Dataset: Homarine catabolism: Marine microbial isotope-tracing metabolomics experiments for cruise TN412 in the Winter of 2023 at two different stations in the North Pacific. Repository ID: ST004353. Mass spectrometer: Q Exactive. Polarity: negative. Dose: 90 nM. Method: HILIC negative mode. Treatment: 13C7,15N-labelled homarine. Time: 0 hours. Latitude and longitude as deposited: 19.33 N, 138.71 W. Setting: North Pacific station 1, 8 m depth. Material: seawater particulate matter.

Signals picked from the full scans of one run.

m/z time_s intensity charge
144.056 1294 4.5e4 -
163.062 1295 2.2e5 -
122.035 1295 2.1e5 -
105.045 1295 1.9e5 -
134.035 1295 1.8e5 -
121.051 1295 1.7e5 -
130.040 1295 1.6e5 -
131.035 1295 1.6e5 -
111.055 1295 1.3e5 -
150.066 1295 1.3e5 -
125.035 1295 1.1e5 -
175.062 1295 1.1e5 -
159.067 1295 1.1e5 -
147.067 1295 9.0e4 -
137.035 1295 8.6e4 -
186.078 1295 7.8e4 -
161.046 1295 7.2e4 -
96.056 1295 6.1e4 -
67.029 1295 5.8e4 -
150.030 1295 5.7e4 -
172.062 1295 5.5e4 -
133.040 1295 5.3e4 -
108.039 1295 4.9e4 -
110.024 1295 4.3e4 -
104.024 1295 4.0e4 -
119.060 1295 4.0e4 -
165.078 1295 4.0e4 -
133.059 1295 3.8e4 -
120.019 1295 3.6e4 -
94.004 1295 3.4e4 -
160.062 1295 2.5e4 -
99.019 1296 7.6e4 -
160.051 1296 6.2e4 -
137.046 1296 2.7e4 -
138.030 1297 5.1e4 -
173.083 1297 4.9e4 -
152.983 1297 4.7e4 -
227.058 1298 2.9e4 -
212.975 1298 2.2e4 -
133.051 1299 1.4e5 -
190.073 1299 5.2e4 -
89.013 1299 4.9e4 -
108.056 1299 4.5e4 -
174.067 1299 4.2e4 -
201.078 1299 4.0e4 -
198.078 1299 3.7e4 -
135.019 1299 3.4e4 -
214.080 1300 1.1e5 -
82.029 1301 2.4e5 -
81.045 1301 2.0e5 -
66.009 1301 2.0e5 -
86.024 1301 1.7e5 -
107.024 1301 1.7e5 -
98.024 1301 1.5e5 -
65.997 1301 1.4e5 -
124.051 1301 1.4e5 -
90.009 1301 1.0e5 -
69.008 1301 9.8e4 -
138.066 1301 9.8e4 -
189.078 1301 9.6e4 -
164.046 1301 8.9e4 -
187.062 1301 7.9e4 -
113.035 1301 7.4e4 -
140.046 1301 6.4e4 -
123.019 1301 6.4e4 -
173.046 1301 5.6e4 -
135.055 1301 5.6e4 -
139.050 1301 5.2e4 -
134.071 1301 5.1e4 -
202.073 1301 4.9e4 -
87.019 1301 4.9e4 -
178.062 1301 4.9e4 -
100.039 1301 4.1e4 -
129.030 1301 3.9e4 -
76.987 1301 3.8e4 -
154.061 1301 3.5e4 -
96.911 1301 2.1e4 -
95.024 1302 1.8e5 -
110.035 1302 1.6e5 -
118.040 1302 1.6e5 -
123.055 1302 1.4e5 -
82.040 1302 1.2e5 -
131.035 1302 1.2e5 -
121.040 1302 1.2e5 -
162.067 1302 1.1e5 -
108.019 1302 1.0e5 -
177.078 1302 6.3e4 -
146.035 1302 6.2e4 -
143.070 1302 4.0e4 -
191.057 1302 4.0e4 -
123.754 1302 2.7e4 -
115.920 1302 2.6e4 -
145.051 1303 2.3e5 -
120.056 1303 2.0e5 -
107.043 1303 1.1e5 -
171.067 1303 1.1e5 -
119.024 1303 9.4e4 -
116.024 1303 7.4e4 -
94.029 1303 6.5e4 -
135.030 1303 4.0e4 -
127.050 1303 3.8e4 -
157.051 1304 1.1e5 -
262.908 1304 3.8e4 -
94.004 1304 3.6e4 -
198.966 1304 3.5e4 -
61.027 1305 6.6e4 -
61.009 1305 4.4e4 -
183.067 1305 3.6e4 -
82.960 1305 3.2e4 -
149.035 1305 3.1e4 -
156.056 1305 2.6e4 -
212.018 1306 4.2e4 -
78.958 1306 3.5e4 -
101.035 1306 3.1e4 -
211.278 1306 2.9e4 -
212.876 1306 2.5e4 -
166.062 1307 6.0e4 -
84.019 1307 5.2e4 -
216.089 1307 3.9e4 -
93.008 1308 9.8e4 -
149.046 1308 8.0e4 -
254.944 1308 4.0e4 -
172.051 1308 2.9e4 -
133.059 1308 2.4e4 -
72.008 1309 4.9e4 -
71.013 1309 4.1e4 -
115.003 1309 2.3e4 -
151.051 1310 4.1e4 -
140.965 1310 3.4e4 -
99.044 1310 2.3e4 -
61.036 1310 7.1e4 -
61.027 1312 5.1e4 -
214.081 1313 1.1e5 -
151.039 1313 2.1e4 -
122.035 1314 7.8e4 -
283.630 1314 3.3e4 -
114.935 1314 2.9e4 -
139.937 1316 5.5e4 -
87.019 1316 3.8e4 -
129.091 1317 1.0e5 -
67.029 1317 5.5e4 -
237.124 1317 3.7e4 -
174.067 1317 2.6e4 -
198.078 1317 2.5e4 -
226.929 1317 2.3e4 -
61.017 1318 8.2e4 -
133.040 1318 3.3e4 -
164.046 1318 3.1e4 -
144.110 1318 2.4e4 -
92.024 1319 2.2e5 -
136.051 1319 1.7e5 -
145.051 1319 1.7e5 -
122.035 1319 1.7e5 -
148.051 1319 1.6e5 -
123.055 1319 9.9e4 -
108.019 1319 8.0e4 -
89.013 1319 5.7e4 -
177.078 1319 5.2e4 -
199.170 1319 3.9e4 -
150.030 1319 3.7e4 -
108.056 1319 2.5e4 -
135.056 1319 2.5e4 -
118.008 1320 2.2e5 -
82.040 1320 1.1e5 -
111.019 1320 8.5e4 -
180.958 1320 3.9e4 -
98.035 1320 3.1e4 -
208.953 1320 3.1e4 -
173.083 1320 2.8e4 -
212.876 1320 2.3e4 -
157.011 1321 3.8e4 -
115.003 1321 3.5e4 -
99.044 1321 2.0e4 -
69.008 1322 5.2e4 -
100.039 1322 4.1e4 -
127.050 1322 3.7e4 -
119.061 1322 2.4e4 -
227.058 1324 3.2e4 -
116.959 1324 2.1e4 -
98.966 1325 3.8e4 -
140.965 1327 3.0e4 -
61.036 1329 7.9e4 -
228.070 1329 4.2e4 -
157.086 1329 2.7e4 -
123.753 1329 1.8e4 -
199.170 1330 3.5e4 -
300.905 1331 4.2e4 -
113.023 1331 2.0e4 -
61.027 1331 6.9e4 -
262.908 1331 4.5e4 -
234.945 1331 4.0e4 -
72.992 1331 3.4e4 -
166.062 1331 1.8e4 -
283.630 1334 3.2e4 -
208.953 1334 2.6e4 -
61.017 1335 7.0e4 -
61.027 1335 6.1e4 -
115.920 1336 2.2e4 -
96.996 1337 3.8e4 -
82.960 1337 2.9e4 -
93.000 1337 2.1e4 -
212.876 1338 2.6e4 -
228.940 1339 4.5e4 -
256.891 1339 4.2e4 -
91.039 1339 2.0e4 -
249.970 1340 4.3e4 -
78.958 1340 3.2e4 -
144.975 1341 4.3e4 -
228.070 1341 3.2e4 -
87.019 1341 2.6e4 -
151.039 1342 2.7e4 -
143.915 1342 2.5e4 -
115.003 1343 2.7e4 -
220.949 1344 2.6e4 -
164.939 1344 2.2e4 -
61.017 1345 5.8e4 -
120.988 1346 2.8e4 -
100.985 1348 1.7e5 -
80.916 1348 6.0e4 -
180.077 1348 3.9e4 -
156.056 1349 4.3e4 -
136.948 1349 4.0e4 -
220.936 1349 2.7e4 -
143.071 1350 3.1e4 -
276.901 1351 2.9e4 -
113.035 1351 1.4e5 -
116.024 1351 9.8e4 -
100.039 1351 8.6e4 -
154.061 1351 6.6e4 -
72.992 1351 6.4e4 -
108.039 1351 6.1e4 -
135.067 1351 5.7e4 -
184.062 1351 5.6e4 -
141.030 1351 4.9e4 -
176.082 1351 4.7e4 -
155.045 1351 4.4e4 -
85.003 1351 4.0e4 -
146.054 1351 3.6e4 -
85.040 1351 2.8e4 -
212.975 1351 2.3e4 -
154.959 1352 1.6e5 -
214.080 1352 1.2e5 -
148.112 1352 3.0e4 -
129.030 1353 5.9e4 -
112.039 1353 4.7e4 -
107.037 1354 4.5e4 -
167.057 1354 4.0e4 -
171.067 1356 2.0e5 -
202.073 1356 1.0e5 -
164.082 1356 5.3e4 -
135.019 1356 4.7e4 -
199.062 1356 4.2e4 -
198.954 1356 3.1e4 -
194.952 1357 1.5e5 -
61.017 1357 7.0e4 -
228.089 1357 4.7e4 -
228.932 1357 4.6e4 -
234.933 1357 4.3e4 -
115.029 1357 3.9e4 -
199.170 1357 3.7e4 -
212.132 1358 4.8e4 -
94.040 1359 5.0e4 -
158.046 1359 4.4e4 -
159.030 1359 3.4e4 -
174.078 1359 3.3e4 -
101.035 1359 3.2e4 -
96.044 1359 2.7e4 -
207.089 1359 2.3e4 -
139.937 1360 5.0e4 -
99.925 1360 4.1e4 -
82.960 1360 3.2e4 -
116.034 1361 4.0e4 -
172.970 1362 2.0e5 -
74.993 1362 8.5e4 -
134.072 1362 6.6e4 -
61.009 1362 4.1e4 -
126.030 1362 4.0e4 -
228.070 1362 3.9e4 -
211.278 1362 3.3e4 -
225.089 1362 3.0e4 -
122.071 1362 3.0e4 -
137.035 1363 1.4e5 -
152.046 1363 1.1e5 -
144.056 1363 9.3e4 -
96.056 1363 9.0e4 -
139.050 1363 8.5e4 -
72.008 1363 5.0e4 -
93.045 1363 4.6e4 -
146.024 1363 4.3e4 -
165.041 1363 3.6e4 -
80.011 1363 2.9e4 -
175.062 1364 2.2e5 -
90.009 1364 2.2e5 -
121.040 1364 2.2e5 -
159.067 1364 2.0e5 -
111.055 1364 2.0e5 -
93.008 1364 1.9e5 -
97.040 1364 1.9e5 -
138.066 1364 1.8e5 -
147.067 1364 1.6e5 -
149.046 1364 1.6e5 -
111.019 1364 1.4e5 -
187.062 1364 1.3e5 -
69.008 1364 1.3e5 -
189.078 1364 1.3e5 -
133.040 1364 1.3e5 -
177.078 1364 1.3e5 -
116.024 1364 1.2e5 -
94.029 1364 1.2e5 -
146.035 1364 1.2e5 -
186.078 1364 1.1e5 -
140.046 1364 1.1e5 -
150.030 1364 1.0e5 -
67.029 1364 1.0e5 -
109.941 1364 9.7e4 -
173.046 1364 9.6e4 -
123.019 1364 9.0e4 -
146.072 1364 8.7e4 -
173.083 1364 8.5e4 -
114.019 1364 8.3e4 -
172.062 1364 8.2e4 -
108.056 1364 7.7e4 -
193.073 1364 7.6e4 -
135.056 1364 7.4e4 -
174.067 1364 7.0e4 -
135.030 1364 6.7e4 -
178.062 1364 6.7e4 -
110.024 1364 6.6e4 -
191.057 1364 6.5e4 -
198.078 1364 6.4e4 -
205.073 1364 6.3e4 -
201.078 1364 6.1e4 -
76.003 1364 6.0e4 -
104.024 1364 6.0e4 -
76.987 1364 5.9e4 -
119.060 1364 5.9e4 -
71.013 1364 5.8e4 -
142.040 1364 5.8e4 -
208.953 1364 5.5e4 -
147.030 1364 4.8e4 -
79.029 1364 4.7e4 -
191.093 1364 4.6e4 -
283.630 1364 4.4e4 -
200.094 1364 4.1e4 -
182.057 1364 3.9e4 -
115.050 1364 2.5e4 -
108.019 1365 2.3e5 -
125.035 1365 2.2e5 -
157.051 1365 2.1e5 -
162.067 1365 1.8e5 -
119.024 1365 1.8e5 -
96.008 1365 1.7e5 -
99.019 1365 1.6e5 -
160.051 1365 1.6e5 -
166.062 1365 1.5e5 -
74.024 1365 1.4e5 -
161.046 1365 1.4e5 -
92.049 1365 1.3e5 -
84.019 1365 1.2e5 -
164.046 1365 1.2e5 -
89.013 1365 1.0e5 -
127.050 1365 9.6e4 -
138.030 1365 9.5e4 -
98.035 1365 9.4e4 -
190.073 1365 8.0e4 -
216.089 1365 7.0e4 -
61.027 1365 6.2e4 -
129.030 1365 5.6e4 -
203.093 1365 5.1e4 -
177.041 1365 4.7e4 -
117.091 1367 5.2e4 -
148.112 1367 3.9e4 -
212.876 1368 3.7e4 -
211.278 1368 3.6e4 -
123.754 1368 2.3e4 -
114.933 1371 4.2e4 -
256.237 1371 2.6e4 -
156.908 1373 1.2e5 -
238.892 1373 2.4e4 -
61.027 1374 5.5e4 -
158.908 1375 4.7e4 -
174.965 1376 2.9e4 -
274.919 1376 2.5e4 -
268.921 1376 2.3e4 -
160.909 1377 4.8e4 -
157.909 1377 3.0e4 -
226.929 1377 2.5e4 -
194.964 1378 1.3e5 -
254.944 1378 5.1e4 -
98.966 1378 3.7e4 -
144.975 1378 2.2e4 -
103.039 1378 2.0e4 -
214.081 1379 1.2e5 -
165.040 1380 2.5e4 -
310.889 1380 2.1e4 -
118.941 1381 1.7e5 -
80.916 1381 1.3e5 -
78.918 1381 1.3e5 -
99.925 1381 4.8e4 -
228.070 1381 3.1e4 -
